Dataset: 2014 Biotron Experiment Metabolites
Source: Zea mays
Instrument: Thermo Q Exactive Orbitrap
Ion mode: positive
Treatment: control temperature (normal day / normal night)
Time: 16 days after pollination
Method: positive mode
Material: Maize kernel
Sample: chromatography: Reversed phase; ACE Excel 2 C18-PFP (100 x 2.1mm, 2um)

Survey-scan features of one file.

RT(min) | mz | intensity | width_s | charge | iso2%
11.54 | 83.518 | 1.4e5 | 11 | - | -
11.54 | 83.041 | 6.6e4 | 25 | - | -
11.55 | 269.212 | 1.2e5 | 16 | - | -
11.55 | 266.152 | 5.4e4 | 14 | - | -
11.55 | 184.123 | 5.3e4 | 16 | - | -
11.58 | 83.082 | 6.1e4 | 10 | - | -
11.60 | 301.076 | 2.2e5 | 6 | 1 | -
11.60 | 337.147 | 7.6e4 | 5 | - | -
11.61 | 279.093 | 4.7e5 | 5 | 1 | -
11.61 | 73.533 | 1.5e5 | 10 | - | -
11.61 | 91.505 | 7.1e4 | 57 | - | -
11.62 | 95.045 | 3.7e5 | 68 | - | -
11.62 | 122.584 | 7.0e4 | 65 | - | -
11.62 | 183.092 | 6.6e4 | 3 | - | -
11.62 | 169.123 | 5.0e4 | 21 | - | -
11.63 | 177.164 | 1.2e5 | 7 | - | -
11.63 | 245.176 | 6.7e4 | 6 | - | -
11.64 | 84.058 | 1.3e5 | 49 | - | -
11.64 | 122.513 | 7.4e4 | 10 | - | -
11.64 | 167.079 | 6.9e4 | 6 | - | -
11.64 | 187.592 | 4.8e4 | 6 | - | -
11.64 | 138.496 | 4.8e4 | 4 | - | -
11.66 | 343.295 | 3.4e5 | 6 | 1 | -
11.66 | 365.278 | 2.5e5 | 5 | 1 | -
11.66 | 195.138 | 1.1e5 | 6 | - | -
11.66 | 213.149 | 9.5e4 | 5 | - | -
11.66 | 151.076 | 7.2e4 | 5 | - | -
11.68 | 70.013 | 2.4e5 | 49 | - | -
11.68 | 316.286 | 1.2e5 | 4 | 1 | -
11.69 | 192.584 | 1.5e5 | 6 | 2 | -
11.69 | 104.533 | 1.0e5 | 28 | - | -
11.69 | 102.066 | 9.4e4 | 15 | - | -
11.69 | 169.159 | 6.7e4 | 11 | - | -
11.70 | 172.071 | 6.1e5 | 6 | 2 | -
11.70 | 223.133 | 5.8e5 | 7 | 1 | -
11.70 | 131.086 | 1.3e5 | 6 | - | -
11.70 | 151.557 | 6.5e4 | 4 | - | -
11.70 | 180.057 | 5.0e4 | 6 | - | -
11.71 | 262.178 | 3.0e5 | 5 | 1 | -
11.71 | 177.091 | 2.5e5 | 7 | - | -
11.71 | 240.197 | 1.9e5 | 5 | - | -
11.71 | 159.081 | 1.5e5 | 7 | - | -
11.73 | 127.112 | 4.3e5 | 8 | 1 | -
11.73 | 109.102 | 3.3e5 | 8 | 1 | -
11.73 | 272.222 | 7.1e4 | 5 | - | -
11.74 | 91.028 | 2.9e5 | 60 | - | -
11.74 | 83.518 | 1.2e5 | 11 | - | -
11.75 | 137.133 | 9.8e4 | 7 | - | -
11.75 | 185.117 | 5.1e4 | 11 | - | -
11.76 | 90.507 | 1.6e5 | 26 | - | -
11.78 | 331.248 | 5.8e5 | 6 | 1 | -
11.78 | 205.615 | 1.8e5 | 5 | 2 | -
11.78 | 295.228 | 1.2e5 | 7 | 1 | -
11.78 | 313.238 | 1.2e5 | 6 | - | -
11.78 | 255.160 | 8.3e4 | 5 | - | -
11.78 | 557.167 | 7.1e4 | 6 | - | -
11.78 | 308.221 | 5.5e4 | 8 | - | -
11.79 | 226.128 | 9.9e4 | 6 | 2 | -
11.80 | 112.038 | 5.5e4 | 24 | - | -
11.81 | 269.212 | 1.0e5 | 6 | - | -
11.81 | 82.020 | 5.8e4 | 5 | - | -
11.82 | 321.204 | 9.6e4 | 9 | 1 | -
11.83 | 307.189 | 1.2e5 | 6 | 1 | -
11.83 | 358.706 | 8.0e4 | 3 | - | -
11.83 | 654.460 | 6.5e4 | 4 | 1 | -
11.83 | 267.196 | 6.1e4 | 6 | - | -
11.84 | 659.412 | 2.6e5 | 4 | 1 | -
11.86 | 356.911 | 5.0e4 | 33 | - | -
11.88 | 100.034 | 6.9e4 | 27 | - | -
11.88 | 122.511 | 5.8e4 | 31 | - | -
11.89 | 213.149 | 6.8e4 | 7 | - | -
11.90 | 111.043 | 6.9e4 | 3 | - | -
11.92 | 84.058 | 1.0e5 | 7 | - | -
11.93 | 338.268 | 3.1e5 | 14 | 1 | -
11.93 | 309.132 | 1.6e5 | 4 | - | -
11.93 | 305.210 | 1.3e5 | 30 | 1 | -
11.93 | 178.568 | 5.0e4 | 4 | - | -
11.94 | 167.086 | 8.6e4 | 5 | - | -
11.94 | 294.940 | 6.0e4 | 51 | - | -
11.94 | 164.931 | 5.1e4 | 23 | - | -
11.94 | 122.585 | 5.1e4 | 7 | - | -
11.96 | 102.056 | 1.5e5 | 4 | - | -
11.98 | 82.023 | 2.8e5 | 47 | - | -
11.98 | 350.231 | 2.0e5 | 13 | 1 | -
11.98 | 172.170 | 4.9e4 | 5 | - | -
11.99 | 274.274 | 2.4e5 | 7 | 1 | -
12.00 | 226.952 | 2.8e5 | 149 | - | -
12.00 | 102.062 | 1.8e5 | 28 | - | -
12.00 | 83.063 | 1.5e5 | 22 | - | -
12.00 | 188.062 | 1.2e5 | 5 | - | -
12.01 | 269.212 | 1.3e5 | 7 | - | -
12.01 | 309.204 | 1.0e5 | 7 | - | -
12.01 | 214.091 | 8.4e4 | 5 | - | -
12.03 | 90.507 | 1.6e5 | 5 | - | -
12.03 | 230.249 | 1.2e5 | 7 | - | -
12.03 | 265.105 | 8.2e4 | 7 | - | -
12.03 | 113.060 | 7.9e4 | 16 | - | -
12.03 | 193.159 | 6.8e4 | 6 | - | -
12.03 | 153.091 | 6.2e4 | 10 | - | -
12.04 | 171.102 | 1.3e5 | 9 | - | -
12.05 | 97.077 | 2.4e5 | 20 | - | -
12.05 | 83.081 | 6.9e4 | 18 | - | -
12.07 | 82.020 | 5.7e4 | 33 | - | -
12.10 | 316.286 | 5.2e5 | 5 | 1 | -
12.10 | 298.275 | 1.5e5 | 5 | 1 | -
12.10 | 73.532 | 1.1e5 | 5 | - | -
12.10 | 83.517 | 9.3e4 | 5 | - | -
12.10 | 218.646 | 8.5e4 | 4 | - | -
12.11 | 280.264 | 6.7e4 | 4 | - | -
12.11 | 374.339 | 5.0e4 | 4 | - | -
12.12 | 102.066 | 7.8e4 | 12 | - | -
12.14 | 451.173 | 2.8e5 | 5 | 1 | -
12.14 | 429.190 | 5.0e4 | 7 | - | -
12.15 | 102.056 | 1.6e5 | 10 | - | -
12.15 | 90.507 | 1.6e5 | 9 | - | -
12.15 | 84.058 | 1.3e5 | 17 | - | -
12.15 | 102.066 | 8.3e4 | 16 | - | -
12.16 | 409.164 | 1.0e5 | 4 | - | -
12.16 | 362.267 | 4.9e4 | 17 | - | -
12.17 | 332.221 | 1.3e5 | 10 | 1 | -
12.17 | 296.232 | 4.9e4 | 12 | - | -
12.18 | 172.170 | 1.8e5 | 5 | - | -
12.21 | 335.220 | 2.2e5 | 15 | 1 | -
12.21 | 308.220 | 6.1e4 | 6 | - | -
12.21 | 335.240 | 5.8e4 | 12 | - | -
12.21 | 209.191 | 5.1e4 | 7 | - | -
12.22 | 277.181 | 3.3e5 | 5 | 1 | -
12.22 | 295.228 | 1.9e5 | 21 | - | -
12.22 | 262.145 | 1.3e5 | 6 | - | -
12.22 | 181.086 | 5.4e4 | 7 | - | -
12.22 | 413.282 | 5.3e4 | 12 | - | -
12.23 | 227.165 | 5.4e4 | 10 | - | -
12.25 | 316.286 | 3.4e5 | 7 | 1 | -
12.25 | 104.533 | 8.3e4 | 33 | - | -
12.25 | 309.204 | 8.1e4 | 8 | - | -
12.26 | 269.212 | 1.8e5 | 7 | 1 | -
12.26 | 241.179 | 5.4e4 | 8 | - | -
12.28 | 276.195 | 2.5e5 | 6 | 1 | -
12.28 | 333.168 | 2.5e5 | 6 | 1 | -
12.28 | 216.097 | 1.5e5 | 5 | 2 | -
12.30 | 254.212 | 1.8e5 | 5 | - | -
12.30 | 90.507 | 1.3e5 | 6 | - | -
12.30 | 83.040 | 6.5e4 | 7 | - | -
12.31 | 209.154 | 1.0e5 | 12 | - | -
12.31 | 133.530 | 6.1e4 | 21 | - | -
12.31 | 272.259 | 6.1e4 | 7 | - | -
12.32 | 89.507 | 4.8e5 | 3 | - | -
12.32 | 337.235 | 1.7e5 | 18 | - | -
12.32 | 166.087 | 6.3e4 | 62 | - | -
12.33 | 376.203 | 5.4e4 | 18 | - | -
12.36 | 80.949 | 5.3e4 | 43 | - | -
12.37 | 336.252 | 3.4e5 | 5 | 1 | -
12.37 | 90.507 | 1.2e5 | 4 | - | -
12.37 | 285.204 | 9.3e4 | 6 | - | -
12.37 | 205.123 | 5.1e4 | 14 | - | -
12.38 | 70.013 | 1.7e5 | 31 | - | -
12.38 | 423.235 | 6.9e4 | 25 | - | -
12.38 | 331.225 | 5.5e4 | 26 | - | -
12.39 | 102.066 | 9.1e4 | 9 | - | -
12.39 | 279.232 | 6.0e4 | 9 | - | -
12.39 | 315.253 | 4.8e4 | 8 | - | -
12.40 | 111.043 | 6.3e4 | 9 | - | -
12.40 | 216.923 | 5.2e4 | 64 | - | -
12.40 | 353.268 | 5.2e4 | 6 | - | -
12.41 | 206.097 | 1.6e5 | 9 | 1 | -
12.43 | 337.275 | 4.0e5 | 5 | - | -
12.43 | 597.303 | 2.8e5 | 4 | 1 | -
12.43 | 619.285 | 2.3e5 | 4 | 1 | -
12.43 | 318.129 | 1.9e5 | 4 | 2 | -
12.43 | 73.532 | 1.2e5 | 41 | - | -
12.43 | 579.292 | 1.0e5 | 4 | - | -
12.45 | 413.287 | 1.8e5 | 6 | 1 | -
12.47 | 171.139 | 1.5e5 | 16 | - | -
12.48 | 102.007 | 1.3e5 | 8 | - | -
12.48 | 83.518 | 8.1e4 | 18 | - | -
12.48 | 329.006 | 7.5e4 | 6 | - | -
12.48 | 183.175 | 6.9e4 | 12 | - | -
12.49 | 189.608 | 2.7e5 | 4 | 2 | -
12.49 | 415.212 | 1.9e5 | 5 | 1 | -
12.49 | 327.008 | 7.5e4 | 7 | - | -
12.49 | 169.094 | 6.9e4 | 5 | - | -
12.49 | 473.265 | 6.8e4 | 5 | - | -
12.49 | 453.169 | 6.6e4 | 4 | - | -
12.49 | 432.238 | 5.7e4 | 5 | - | -
12.50 | 111.117 | 3.4e5 | 5 | 1 | -
12.50 | 199.170 | 1.9e5 | 8 | - | -
12.50 | 217.180 | 9.3e4 | 4 | - | -
12.50 | 170.154 | 9.0e4 | 6 | - | -
12.51 | 269.211 | 1.9e5 | 5 | 1 | -
12.53 | 223.096 | 4.0e5 | 5 | 1 | -
12.53 | 288.289 | 1.4e5 | 7 | 1 | -
12.53 | 192.565 | 6.9e4 | 5 | - | -
12.54 | 177.055 | 4.8e5 | 5 | 1 | -
12.54 | 83.063 | 1.7e5 | 26 | - | -
12.54 | 149.024 | 1.2e5 | 7 | - | -
12.56 | 359.241 | 5.6e5 | 5 | 1 | -
12.56 | 336.252 | 4.2e5 | 8 | 1 | -
12.56 | 297.242 | 1.2e5 | 23 | 1 | -
12.56 | 314.270 | 1.1e5 | 8 | - | -
12.56 | 163.133 | 1.1e5 | 9 | - | -
